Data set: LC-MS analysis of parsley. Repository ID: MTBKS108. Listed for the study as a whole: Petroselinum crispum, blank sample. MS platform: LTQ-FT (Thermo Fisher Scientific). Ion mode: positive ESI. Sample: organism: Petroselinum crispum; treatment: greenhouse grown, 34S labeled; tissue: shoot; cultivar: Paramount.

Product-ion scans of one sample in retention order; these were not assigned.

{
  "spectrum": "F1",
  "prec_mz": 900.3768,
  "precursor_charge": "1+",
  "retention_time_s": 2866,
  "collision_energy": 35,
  "masses": [882.406, 813.387, 785.356, 758.361, 716.211, 606.265, 604.275, 580.339, 330.234, 261.159],
  "heights": [250, 250, 365, 142, 637, 148, 121, 224, 1000, 167]
}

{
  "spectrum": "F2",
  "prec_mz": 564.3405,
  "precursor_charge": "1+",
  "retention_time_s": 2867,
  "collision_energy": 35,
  "masses": [529.124, 528.428, 411.097, 366.966, 323.081, 278.934, 234.992, 190.972],
  "heights": [1000, 103, 68, 88, 86, 146, 195, 173]
}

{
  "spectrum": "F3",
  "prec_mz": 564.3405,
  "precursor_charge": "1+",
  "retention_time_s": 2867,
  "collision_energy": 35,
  "masses": [530.075, 529.002, 433.065, 410.990, 367.014, 323.102, 279.005, 271.062, 235.014, 190.978],
  "heights": [127, 1000, 226, 62, 76, 63, 82, 459, 135, 106]
}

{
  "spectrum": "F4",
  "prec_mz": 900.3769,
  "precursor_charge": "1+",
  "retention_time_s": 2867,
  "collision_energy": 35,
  "masses": [882.382, 813.331, 785.362, 716.291, 606.221, 604.254, 580.354, 390.207, 330.231, 261.198],
  "heights": [203, 275, 354, 617, 151, 131, 262, 155, 1000, 129]
}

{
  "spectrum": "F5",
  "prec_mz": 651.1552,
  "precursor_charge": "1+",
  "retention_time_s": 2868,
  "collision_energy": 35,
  "masses": [567.344, 521.264, 520.337, 519.244, 435.187, 434.104, 433.155, 273.110, 272.067, 271.072],
  "heights": [56, 385, 167, 59, 176, 72, 92, 643, 680, 1000]
}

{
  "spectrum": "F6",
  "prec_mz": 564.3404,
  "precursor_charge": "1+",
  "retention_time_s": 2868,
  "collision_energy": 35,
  "masses": [528.977, 411.092, 367.051, 323.017, 279.000, 235.063, 190.961],
  "heights": [1000, 62, 73, 94, 103, 172, 131]
}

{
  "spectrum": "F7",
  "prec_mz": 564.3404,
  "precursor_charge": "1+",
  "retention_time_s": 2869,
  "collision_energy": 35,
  "masses": [528.992, 410.981, 367.080, 322.983, 279.097, 271.114, 235.029, 191.107],
  "heights": [1000, 52, 62, 66, 74, 47, 124, 97]
}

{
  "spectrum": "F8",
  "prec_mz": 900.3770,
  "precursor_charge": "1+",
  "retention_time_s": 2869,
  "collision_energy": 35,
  "masses": [882.324, 813.338, 785.348, 758.368, 716.265, 606.234, 580.208, 535.242, 330.169, 260.993],
  "heights": [239, 301, 330, 178, 667, 188, 249, 138, 1000, 154]
}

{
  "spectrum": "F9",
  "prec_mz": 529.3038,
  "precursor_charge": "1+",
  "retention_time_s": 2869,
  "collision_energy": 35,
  "masses": [511.965, 511.247, 488.052, 485.247, 397.234, 367.088, 279.021, 235.020, 191.035, 189.085],
  "heights": [147, 328, 448, 311, 207, 217, 396, 644, 1000, 184]
}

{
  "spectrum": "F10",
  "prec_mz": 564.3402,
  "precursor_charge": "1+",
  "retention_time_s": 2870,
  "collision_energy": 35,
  "masses": [530.149, 528.997, 433.095, 410.995, 367.035, 322.984, 278.939, 271.164, 234.983, 190.997],
  "heights": [45, 1000, 37, 55, 70, 63, 82, 83, 128, 102]
}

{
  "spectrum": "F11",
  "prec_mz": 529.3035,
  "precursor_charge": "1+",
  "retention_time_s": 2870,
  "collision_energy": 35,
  "masses": [511.367, 488.090, 485.254, 483.035, 398.388, 366.846, 278.875, 235.086, 190.892, 189.061],
  "heights": [706, 609, 386, 234, 169, 195, 357, 689, 1000, 327]
}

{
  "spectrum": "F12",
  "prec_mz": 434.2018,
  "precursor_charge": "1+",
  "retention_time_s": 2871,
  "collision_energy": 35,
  "masses": [272.063, 271.055],
  "heights": [1000, 411]
}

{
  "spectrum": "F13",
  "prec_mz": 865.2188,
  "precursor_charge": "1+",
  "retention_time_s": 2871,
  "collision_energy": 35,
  "masses": [847.377, 831.231, 821.175, 793.433, 716.989, 703.469, 689.318, 646.702, 533.214, 494.352],
  "heights": [881, 329, 262, 312, 343, 266, 1000, 444, 260, 578]
}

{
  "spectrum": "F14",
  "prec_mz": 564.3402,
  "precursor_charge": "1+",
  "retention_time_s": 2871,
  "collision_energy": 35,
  "masses": [531.084, 530.196, 529.588, 434.069, 368.025, 272.151, 271.049, 236.066, 234.895, 190.884],
  "heights": [622, 1000, 328, 240, 81, 289, 239, 98, 109, 102]
}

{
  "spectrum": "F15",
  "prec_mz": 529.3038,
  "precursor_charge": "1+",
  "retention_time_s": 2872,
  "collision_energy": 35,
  "masses": [511.339, 488.053, 486.938, 485.197, 483.120, 278.914, 276.798, 234.992, 191.052, 189.026],
  "heights": [523, 714, 226, 352, 278, 606, 220, 853, 1000, 272]
}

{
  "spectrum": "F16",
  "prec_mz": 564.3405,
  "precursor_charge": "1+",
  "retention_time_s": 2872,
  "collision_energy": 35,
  "masses": [531.067, 530.106, 529.404, 434.122, 280.026, 272.147, 271.068, 236.046, 235.006, 190.945],
  "heights": [213, 1000, 204, 78, 60, 104, 122, 68, 75, 88]
}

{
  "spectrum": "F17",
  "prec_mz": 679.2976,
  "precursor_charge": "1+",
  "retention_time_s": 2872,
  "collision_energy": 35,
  "masses": [661.131, 647.379, 646.740, 643.182, 629.316, 611.269, 523.259, 522.243, 490.288, 464.306],
  "heights": [220, 310, 32, 366, 121, 49, 49, 1000, 59, 57]
}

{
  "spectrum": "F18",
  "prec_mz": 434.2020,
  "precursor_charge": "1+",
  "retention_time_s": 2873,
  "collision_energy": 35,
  "masses": [272.108, 271.195],
  "heights": [1000, 534]
}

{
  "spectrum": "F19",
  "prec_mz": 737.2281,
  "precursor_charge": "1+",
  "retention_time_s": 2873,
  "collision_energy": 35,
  "masses": [575.282, 433.058, 271.048],
  "heights": [74, 473, 1000]
}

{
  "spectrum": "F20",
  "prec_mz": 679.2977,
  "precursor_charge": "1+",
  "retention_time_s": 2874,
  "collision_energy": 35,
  "masses": [661.175, 647.253, 643.229, 629.214, 611.204, 523.311, 522.261, 508.098, 490.325, 464.358],
  "heights": [222, 314, 367, 119, 55, 37, 1000, 32, 51, 50]
}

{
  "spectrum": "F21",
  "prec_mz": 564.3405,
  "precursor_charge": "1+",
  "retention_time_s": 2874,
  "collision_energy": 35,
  "masses": [531.142, 530.233, 529.497, 434.175, 278.851, 272.093, 271.164, 237.088, 234.947, 191.017],
  "heights": [1000, 688, 122, 215, 71, 287, 278, 71, 111, 104]
}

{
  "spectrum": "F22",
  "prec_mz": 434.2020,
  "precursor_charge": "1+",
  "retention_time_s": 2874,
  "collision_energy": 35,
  "masses": [272.082, 271.069],
  "heights": [1000, 409]
}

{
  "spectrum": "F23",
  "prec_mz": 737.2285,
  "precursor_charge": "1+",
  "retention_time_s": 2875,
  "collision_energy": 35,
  "masses": [575.236, 433.078, 270.990],
  "heights": [104, 507, 1000]
}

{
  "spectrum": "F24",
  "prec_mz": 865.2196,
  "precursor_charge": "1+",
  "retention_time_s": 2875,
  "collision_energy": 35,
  "masses": [849.510, 847.363, 819.213, 803.544, 778.581, 776.851, 766.392, 689.539, 685.286, 677.222],
  "heights": [261, 1000, 199, 171, 141, 270, 381, 282, 164, 179]
}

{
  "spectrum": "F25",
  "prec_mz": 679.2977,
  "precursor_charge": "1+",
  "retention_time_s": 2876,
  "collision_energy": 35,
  "masses": [661.201, 647.294, 643.219, 629.245, 611.269, 523.236, 522.201, 490.153, 464.313],
  "heights": [204, 328, 398, 117, 45, 46, 1000, 53, 50]
}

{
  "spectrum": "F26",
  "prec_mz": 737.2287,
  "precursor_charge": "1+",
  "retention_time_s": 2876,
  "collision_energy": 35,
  "masses": [575.231, 433.124, 271.050],
  "heights": [95, 507, 1000]
}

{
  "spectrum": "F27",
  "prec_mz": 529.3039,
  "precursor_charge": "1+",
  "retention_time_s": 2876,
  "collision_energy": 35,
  "masses": [520.923, 513.131, 512.252, 489.056, 468.139, 440.304, 322.209, 235.178, 190.812, 189.091],
  "heights": [350, 982, 1000, 394, 153, 144, 177, 240, 197, 137]
}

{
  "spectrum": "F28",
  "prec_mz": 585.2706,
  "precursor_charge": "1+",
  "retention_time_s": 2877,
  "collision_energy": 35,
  "masses": [568.464, 567.261, 566.267, 541.295, 513.160, 449.324, 421.090, 409.201, 337.257, 334.727],
  "heights": [74, 295, 66, 97, 35, 1000, 31, 42, 39, 44]
}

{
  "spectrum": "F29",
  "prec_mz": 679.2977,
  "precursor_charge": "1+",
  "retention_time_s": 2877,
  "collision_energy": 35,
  "masses": [662.251, 661.172, 648.238, 647.297, 644.292, 643.202, 630.210, 629.298, 523.258, 522.240],
  "heights": [242, 219, 557, 569, 415, 382, 116, 118, 838, 1000]
}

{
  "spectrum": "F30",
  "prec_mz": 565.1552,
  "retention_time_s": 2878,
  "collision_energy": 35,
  "masses": [530.135, 528.997, 411.072, 367.113, 323.015, 278.981, 271.138, 234.984, 191.037],
  "heights": [61, 1000, 49, 74, 74, 84, 52, 128, 106]
}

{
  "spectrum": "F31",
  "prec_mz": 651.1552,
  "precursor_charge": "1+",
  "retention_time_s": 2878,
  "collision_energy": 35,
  "masses": [635.213, 521.205, 520.177, 519.080, 435.177, 405.286, 404.133, 273.088, 272.076, 271.032],
  "heights": [44, 1000, 326, 167, 65, 73, 42, 482, 613, 785]
}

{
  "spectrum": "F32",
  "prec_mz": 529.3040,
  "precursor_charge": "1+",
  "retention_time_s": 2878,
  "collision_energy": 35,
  "masses": [513.252, 512.251, 489.930, 489.217, 471.214, 432.398, 339.153, 279.077, 192.055, 191.033],
  "heights": [289, 1000, 144, 386, 124, 114, 345, 222, 144, 213]
}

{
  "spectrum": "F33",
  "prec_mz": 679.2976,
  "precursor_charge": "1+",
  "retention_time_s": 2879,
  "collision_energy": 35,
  "masses": [662.313, 648.157, 644.146, 630.239, 612.222, 523.256, 522.154, 509.184, 491.255, 465.377],
  "heights": [284, 885, 529, 176, 74, 1000, 271, 43, 87, 81]
}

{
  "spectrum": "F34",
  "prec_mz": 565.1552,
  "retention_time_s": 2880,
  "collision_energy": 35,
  "masses": [530.083, 528.992, 433.126, 411.072, 367.008, 323.083, 278.936, 271.051, 234.941, 190.956],
  "heights": [87, 1000, 32, 53, 83, 55, 107, 68, 140, 106]
}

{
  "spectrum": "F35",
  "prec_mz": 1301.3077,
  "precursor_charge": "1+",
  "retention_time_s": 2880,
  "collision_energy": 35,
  "masses": [1236.888],
  "heights": [1000]
}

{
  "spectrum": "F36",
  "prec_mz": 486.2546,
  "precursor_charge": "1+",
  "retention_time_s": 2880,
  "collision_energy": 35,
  "masses": [476.941, 468.516, 467.875, 451.089, 442.278, 396.762, 338.862, 320.818, 320.157, 302.999],
  "heights": [169, 856, 117, 175, 265, 110, 1000, 502, 113, 234]
}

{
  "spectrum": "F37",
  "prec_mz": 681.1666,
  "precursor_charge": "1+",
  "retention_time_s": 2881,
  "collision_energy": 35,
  "masses": [662.215, 648.231, 644.204, 630.234, 524.253, 523.250, 522.208, 463.078, 301.116, 286.196],
  "heights": [208, 335, 347, 102, 74, 692, 194, 275, 1000, 98]
}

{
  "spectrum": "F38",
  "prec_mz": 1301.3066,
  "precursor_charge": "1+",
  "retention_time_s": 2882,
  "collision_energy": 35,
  "masses": [1222.359, 1138.619, 1021.587, 987.602, 839.343, 780.289, 681.561],
  "heights": [535, 1000, 592, 745, 437, 590, 693]
}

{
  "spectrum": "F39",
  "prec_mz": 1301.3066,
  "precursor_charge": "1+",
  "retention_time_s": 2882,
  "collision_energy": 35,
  "masses": [1178.106, 1126.478, 1020.038, 923.383, 847.254, 842.359, 509.218],
  "heights": [873, 1000, 698, 513, 380, 590, 905]
}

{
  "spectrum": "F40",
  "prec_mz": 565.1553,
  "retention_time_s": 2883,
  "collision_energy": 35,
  "masses": [530.037, 529.044, 528.411, 410.995, 366.984, 323.025, 279.014, 270.990, 234.956, 190.930],
  "heights": [79, 1000, 114, 56, 94, 80, 90, 86, 147, 131]
}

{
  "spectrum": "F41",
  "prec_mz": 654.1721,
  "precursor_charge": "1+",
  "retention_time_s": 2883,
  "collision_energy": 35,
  "masses": [522.190, 521.086, 520.134, 519.070, 406.201, 403.216, 274.111, 273.052, 272.107, 271.137],
  "heights": [1000, 317, 252, 53, 60, 41, 184, 278, 380, 408]
}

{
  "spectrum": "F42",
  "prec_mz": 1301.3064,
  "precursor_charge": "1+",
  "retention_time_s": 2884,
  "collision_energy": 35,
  "masses": [1257.389],
  "heights": [1000]
}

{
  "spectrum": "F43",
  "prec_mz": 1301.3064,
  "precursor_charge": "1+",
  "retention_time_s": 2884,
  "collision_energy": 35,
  "masses": [1113.493],
  "heights": [1000]
}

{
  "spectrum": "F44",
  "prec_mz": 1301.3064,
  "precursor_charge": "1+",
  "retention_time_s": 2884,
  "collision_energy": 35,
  "masses": [1284.312, 1214.642, 1178.564, 799.279, 652.221, 651.372, 560.904, 519.185, 472.398],
  "heights": [1000, 590, 636, 227, 227, 807, 206, 378, 535]
}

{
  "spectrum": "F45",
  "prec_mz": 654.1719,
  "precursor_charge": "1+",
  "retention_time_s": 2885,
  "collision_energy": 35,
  "masses": [522.145, 521.221, 520.082, 519.352, 405.193, 404.127, 274.123, 273.118, 272.076, 271.029],
  "heights": [1000, 326, 224, 70, 57, 52, 277, 416, 657, 533]
}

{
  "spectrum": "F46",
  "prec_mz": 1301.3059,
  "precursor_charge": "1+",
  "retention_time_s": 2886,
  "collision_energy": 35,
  "masses": [1265.431],
  "heights": [1000]
}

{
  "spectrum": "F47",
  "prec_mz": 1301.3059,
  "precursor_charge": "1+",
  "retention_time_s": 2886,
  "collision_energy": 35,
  "masses": [1261.127, 1241.396, 1240.002, 1217.513, 1216.250, 1185.029, 1170.198, 651.829, 651.170, 519.487],
  "heights": [459, 884, 525, 675, 436, 1000, 406, 645, 983, 495]
}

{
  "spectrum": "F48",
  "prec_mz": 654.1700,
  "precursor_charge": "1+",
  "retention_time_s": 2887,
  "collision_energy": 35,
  "masses": [568.189, 522.157, 521.214, 520.137, 519.413, 504.160, 274.151, 273.070, 272.071, 271.066],
  "heights": [117, 1000, 360, 266, 61, 42, 276, 658, 968, 740]
}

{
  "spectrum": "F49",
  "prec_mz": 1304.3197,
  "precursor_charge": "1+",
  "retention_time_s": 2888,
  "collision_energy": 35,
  "masses": [1271.459, 1260.118, 1020.540, 767.387],
  "heights": [673, 422, 1000, 600]
}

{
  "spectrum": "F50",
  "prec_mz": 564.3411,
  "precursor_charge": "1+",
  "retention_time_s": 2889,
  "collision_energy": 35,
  "masses": [528.981, 411.176, 367.037, 365.067, 322.977, 278.935, 235.001, 191.052],
  "heights": [1000, 57, 81, 36, 68, 123, 174, 141]
}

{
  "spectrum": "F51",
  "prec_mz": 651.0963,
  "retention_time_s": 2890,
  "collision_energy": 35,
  "masses": [565.060, 519.081, 475.185, 433.067, 271.059],
  "heights": [64, 630, 32, 50, 1000]
}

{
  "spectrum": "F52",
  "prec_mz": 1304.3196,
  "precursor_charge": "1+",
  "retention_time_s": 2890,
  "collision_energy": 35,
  "masses": [1023.039, 1022.144, 612.313],
  "heights": [1000, 603, 693]
}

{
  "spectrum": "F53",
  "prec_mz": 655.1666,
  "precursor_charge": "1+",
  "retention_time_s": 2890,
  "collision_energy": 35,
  "masses": [523.236, 522.244, 521.183, 519.579, 479.380, 275.270, 274.210, 273.106, 272.088, 271.105],
  "heights": [830, 299, 469, 92, 76, 126, 338, 1000, 858, 586]
}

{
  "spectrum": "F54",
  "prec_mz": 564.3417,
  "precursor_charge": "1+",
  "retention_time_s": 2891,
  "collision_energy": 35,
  "masses": [529.168, 528.396, 411.091, 366.971, 365.201, 323.083, 279.106, 234.975, 191.051],
  "heights": [1000, 85, 74, 94, 36, 72, 113, 183, 165]
}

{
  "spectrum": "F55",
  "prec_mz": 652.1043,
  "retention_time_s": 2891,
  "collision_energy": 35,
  "masses": [565.043, 520.101, 519.081, 475.156, 433.038, 272.098, 271.065],
  "heights": [56, 82, 633, 35, 47, 104, 1000]
}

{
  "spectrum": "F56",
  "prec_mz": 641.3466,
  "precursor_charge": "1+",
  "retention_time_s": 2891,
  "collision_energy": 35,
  "masses": [622.622, 596.639, 583.884, 581.422, 436.185, 357.095, 333.043],
  "heights": [271, 1000, 296, 385, 187, 385, 625]
}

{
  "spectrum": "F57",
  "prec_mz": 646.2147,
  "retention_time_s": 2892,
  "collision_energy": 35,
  "masses": [631.911, 628.395, 618.544, 524.962, 398.223],
  "heights": [739, 357, 583, 1000, 697]
}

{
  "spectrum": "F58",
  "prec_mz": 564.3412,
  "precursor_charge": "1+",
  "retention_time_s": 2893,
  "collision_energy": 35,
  "masses": [529.171, 528.452, 410.992, 367.046, 365.193, 322.831, 278.921, 234.945, 191.023],
  "heights": [1000, 170, 69, 104, 48, 107, 121, 198, 168]
}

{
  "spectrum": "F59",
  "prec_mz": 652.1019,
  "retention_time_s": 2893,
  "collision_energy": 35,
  "masses": [566.139, 565.078, 520.100, 519.157, 433.084, 272.089, 271.070],
  "heights": [33, 54, 282, 552, 47, 271, 1000]
}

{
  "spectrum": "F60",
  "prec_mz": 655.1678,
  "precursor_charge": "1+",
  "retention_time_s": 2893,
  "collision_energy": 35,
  "masses": [569.102, 523.222, 522.178, 521.181, 520.303, 275.128, 274.176, 273.235, 272.145, 271.013],
  "heights": [97, 867, 345, 347, 87, 82, 315, 1000, 724, 567]
}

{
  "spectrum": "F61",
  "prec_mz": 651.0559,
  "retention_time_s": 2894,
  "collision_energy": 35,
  "masses": [565.043, 519.193, 475.172, 433.002, 271.072],
  "heights": [69, 608, 31, 61, 1000]
}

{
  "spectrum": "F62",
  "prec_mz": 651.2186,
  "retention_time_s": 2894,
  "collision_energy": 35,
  "masses": [565.187, 519.163, 475.172, 432.998, 271.085],
  "heights": [52, 604, 36, 54, 1000]
}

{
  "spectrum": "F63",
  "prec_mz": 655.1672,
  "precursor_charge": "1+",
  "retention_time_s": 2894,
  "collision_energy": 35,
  "masses": [569.134, 523.224, 522.211, 521.198, 435.162, 275.046, 274.022, 273.155, 272.136, 271.126],
  "heights": [127, 1000, 458, 448, 100, 205, 354, 836, 748, 605]
}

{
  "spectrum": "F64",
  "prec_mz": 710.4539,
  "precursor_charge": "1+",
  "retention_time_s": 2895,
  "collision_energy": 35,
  "masses": [693.448],
  "heights": [1000]
}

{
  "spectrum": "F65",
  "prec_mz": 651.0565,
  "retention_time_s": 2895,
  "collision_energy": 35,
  "masses": [565.114, 519.195, 475.183, 433.093, 271.057],
  "heights": [54, 617, 45, 65, 1000]
}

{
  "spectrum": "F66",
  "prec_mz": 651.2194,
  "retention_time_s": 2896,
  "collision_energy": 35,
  "masses": [565.149, 519.133, 475.081, 433.185, 271.020],
  "heights": [63, 614, 36, 53, 1000]
}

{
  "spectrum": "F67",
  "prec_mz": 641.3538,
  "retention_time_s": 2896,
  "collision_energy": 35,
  "masses": [611.119],
  "heights": [1000]
}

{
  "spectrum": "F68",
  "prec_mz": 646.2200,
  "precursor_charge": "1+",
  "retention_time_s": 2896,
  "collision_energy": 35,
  "masses": [628.542, 609.486, 463.473],
  "heights": [1000, 427, 490]
}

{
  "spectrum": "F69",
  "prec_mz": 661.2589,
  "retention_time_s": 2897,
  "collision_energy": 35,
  "masses": [643.581, 629.376, 567.523, 507.111, 363.309, 336.742, 317.287, 269.240],
  "heights": [516, 540, 449, 352, 578, 263, 354, 1000]
}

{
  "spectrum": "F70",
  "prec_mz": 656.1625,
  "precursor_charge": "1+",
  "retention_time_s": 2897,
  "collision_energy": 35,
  "masses": [524.192, 522.986, 522.118, 521.327, 408.121, 275.118, 274.241, 273.082, 272.237, 271.140],
  "heights": [1000, 161, 214, 214, 155, 312, 396, 710, 577, 276]
}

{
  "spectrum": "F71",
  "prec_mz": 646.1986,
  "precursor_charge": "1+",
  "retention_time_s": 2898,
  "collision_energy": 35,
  "masses": [618.651],
  "heights": [1000]
}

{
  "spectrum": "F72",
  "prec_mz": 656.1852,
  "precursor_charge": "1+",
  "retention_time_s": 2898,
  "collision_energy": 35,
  "masses": [568.292, 524.195, 522.118, 521.057, 492.394, 275.108, 274.187, 273.126, 272.028, 270.987],
  "heights": [138, 578, 502, 153, 122, 271, 233, 1000, 842, 253]
}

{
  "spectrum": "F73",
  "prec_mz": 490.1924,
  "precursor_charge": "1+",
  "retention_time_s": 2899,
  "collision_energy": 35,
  "masses": [462.411, 460.396, 447.147, 430.191, 400.326, 336.903],
  "heights": [287, 1000, 188, 147, 574, 132]
}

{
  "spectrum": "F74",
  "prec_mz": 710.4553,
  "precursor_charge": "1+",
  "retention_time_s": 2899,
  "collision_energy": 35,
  "masses": [693.132, 667.378, 649.316, 561.076, 514.511, 411.249, 279.068],
  "heights": [1000, 61, 69, 76, 142, 91, 98]
}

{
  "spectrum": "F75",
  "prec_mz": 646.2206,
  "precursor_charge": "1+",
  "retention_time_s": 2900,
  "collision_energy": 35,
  "masses": [628.386, 584.398, 565.464],
  "heights": [402, 850, 1000]
}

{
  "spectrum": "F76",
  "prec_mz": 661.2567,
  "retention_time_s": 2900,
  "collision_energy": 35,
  "masses": [615.899, 601.432, 580.462, 326.123, 290.141],
  "heights": [231, 646, 1000, 193, 271]
}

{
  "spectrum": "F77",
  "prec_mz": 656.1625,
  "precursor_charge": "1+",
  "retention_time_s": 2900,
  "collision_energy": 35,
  "masses": [524.273, 522.989, 522.041, 505.742, 491.341, 276.293, 274.166, 273.174, 272.154, 270.983],
  "heights": [1000, 359, 400, 147, 154, 207, 468, 997, 433, 457]
}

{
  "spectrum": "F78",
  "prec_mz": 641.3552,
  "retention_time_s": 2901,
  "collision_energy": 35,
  "masses": [610.222, 609.235, 585.536, 479.260],
  "heights": [259, 346, 340, 1000]
}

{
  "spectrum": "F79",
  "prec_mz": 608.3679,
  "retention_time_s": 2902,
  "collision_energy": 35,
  "masses": [573.038, 454.960, 411.043, 366.907, 323.155, 278.963, 235.003, 191.026],
  "heights": [1000, 47, 58, 132, 62, 136, 235, 177]
}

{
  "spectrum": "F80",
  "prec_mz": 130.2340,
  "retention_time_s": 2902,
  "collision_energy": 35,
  "masses": [83.874],
  "heights": [1000]
}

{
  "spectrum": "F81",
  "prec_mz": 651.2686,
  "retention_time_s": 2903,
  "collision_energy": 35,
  "masses": [565.030, 519.189, 475.198, 433.105, 271.036],
  "heights": [60, 611, 36, 46, 1000]
}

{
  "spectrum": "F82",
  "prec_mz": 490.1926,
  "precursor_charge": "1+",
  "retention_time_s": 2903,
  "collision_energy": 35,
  "masses": [435.750, 174.318],
  "heights": [1000, 617]
}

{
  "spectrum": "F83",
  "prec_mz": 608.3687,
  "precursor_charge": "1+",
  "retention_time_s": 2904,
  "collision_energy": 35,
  "masses": [572.993, 531.145, 455.083, 367.079, 323.032, 279.205, 235.064, 191.019],
  "heights": [1000, 34, 56, 88, 60, 46, 251, 127]
}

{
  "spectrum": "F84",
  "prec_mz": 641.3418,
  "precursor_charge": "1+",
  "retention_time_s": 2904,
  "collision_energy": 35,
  "masses": [597.509, 479.491, 241.301],
  "heights": [755, 1000, 993]
}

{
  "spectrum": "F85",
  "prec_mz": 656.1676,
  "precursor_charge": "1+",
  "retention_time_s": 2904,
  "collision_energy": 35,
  "masses": [524.154, 521.909, 521.042, 492.053, 437.223, 407.365, 274.182, 273.149, 272.173, 271.169],
  "heights": [655, 82, 142, 123, 85, 122, 749, 1000, 873, 411]
}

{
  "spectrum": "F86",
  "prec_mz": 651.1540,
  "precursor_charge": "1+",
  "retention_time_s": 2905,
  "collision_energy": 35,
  "masses": [567.178, 566.120, 521.178, 520.268, 519.151, 477.150, 435.113, 273.103, 272.063, 271.069],
  "heights": [72, 57, 651, 593, 175, 44, 56, 488, 800, 1000]
}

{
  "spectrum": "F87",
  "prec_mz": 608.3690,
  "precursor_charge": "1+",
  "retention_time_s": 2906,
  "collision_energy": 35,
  "masses": [573.158, 455.121, 411.147, 366.963, 322.900, 278.945, 235.073, 191.031],
  "heights": [1000, 77, 31, 129, 103, 107, 188, 186]
}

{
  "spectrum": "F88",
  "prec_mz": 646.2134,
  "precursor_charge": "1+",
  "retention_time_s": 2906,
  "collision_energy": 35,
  "masses": [555.562, 509.247, 480.549],
  "heights": [518, 643, 1000]
}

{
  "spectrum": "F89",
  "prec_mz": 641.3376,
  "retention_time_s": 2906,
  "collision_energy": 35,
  "masses": [503.610, 479.504, 363.399],
  "heights": [992, 771, 1000]
}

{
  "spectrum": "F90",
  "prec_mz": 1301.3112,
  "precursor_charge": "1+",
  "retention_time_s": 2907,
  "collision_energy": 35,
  "masses": [1285.220, 1242.252, 798.889],
  "heights": [880, 1000, 257]
}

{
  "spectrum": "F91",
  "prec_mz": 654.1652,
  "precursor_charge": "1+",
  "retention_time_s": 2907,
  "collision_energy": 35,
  "masses": [568.127, 522.106, 521.112, 520.227, 519.211, 436.193, 274.123, 273.119, 272.093, 271.076],
  "heights": [91, 876, 408, 293, 86, 51, 300, 616, 1000, 726]
}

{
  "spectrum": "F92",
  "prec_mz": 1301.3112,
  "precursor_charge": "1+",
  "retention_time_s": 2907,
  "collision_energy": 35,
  "masses": [1051.774],
  "heights": [1000]
}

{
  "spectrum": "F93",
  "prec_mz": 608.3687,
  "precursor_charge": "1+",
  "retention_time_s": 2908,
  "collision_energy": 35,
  "masses": [574.014, 411.974, 367.989, 367.040, 280.069, 279.084, 235.992, 234.924, 191.983, 191.190],
  "heights": [1000, 139, 128, 68, 56, 78, 166, 210, 46, 120]
}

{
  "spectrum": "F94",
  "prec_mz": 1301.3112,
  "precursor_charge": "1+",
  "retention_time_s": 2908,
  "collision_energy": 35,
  "masses": [1284.557, 1021.469],
  "heights": [1000, 976]
}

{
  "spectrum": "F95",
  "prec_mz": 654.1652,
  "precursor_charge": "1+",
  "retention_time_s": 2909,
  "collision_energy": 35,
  "masses": [568.129, 522.095, 521.119, 520.193, 519.145, 436.186, 274.191, 273.048, 272.084, 271.068],
  "heights": [126, 997, 473, 306, 83, 64, 339, 636, 1000, 867]
}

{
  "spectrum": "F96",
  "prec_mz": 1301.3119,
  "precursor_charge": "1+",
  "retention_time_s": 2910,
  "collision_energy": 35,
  "masses": [1285.311, 651.161],
  "heights": [1000, 351]
}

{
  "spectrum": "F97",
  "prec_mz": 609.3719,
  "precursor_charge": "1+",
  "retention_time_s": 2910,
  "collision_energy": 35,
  "masses": [574.012, 573.357, 411.271, 368.073, 279.979, 278.893, 236.190, 235.277, 191.997, 190.961],
  "heights": [1000, 39, 51, 94, 71, 75, 67, 91, 96, 154]
}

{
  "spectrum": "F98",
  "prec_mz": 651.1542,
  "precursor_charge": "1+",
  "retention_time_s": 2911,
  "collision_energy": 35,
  "masses": [565.031, 519.165, 433.078, 271.064],
  "heights": [52, 550, 55, 1000]
}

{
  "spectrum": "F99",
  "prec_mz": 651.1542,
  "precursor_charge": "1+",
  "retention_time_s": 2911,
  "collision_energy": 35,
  "masses": [566.069, 565.018, 520.102, 519.120, 476.250, 434.135, 433.098, 272.093, 271.075],
  "heights": [77, 30, 709, 366, 35, 61, 34, 738, 1000]
}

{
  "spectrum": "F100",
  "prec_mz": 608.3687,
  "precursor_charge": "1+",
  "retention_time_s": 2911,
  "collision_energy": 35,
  "masses": [574.173, 573.315, 456.156, 368.131, 323.925, 278.856, 236.054, 235.007, 192.022, 191.105],
  "heights": [1000, 150, 55, 79, 62, 104, 111, 95, 63, 122]
}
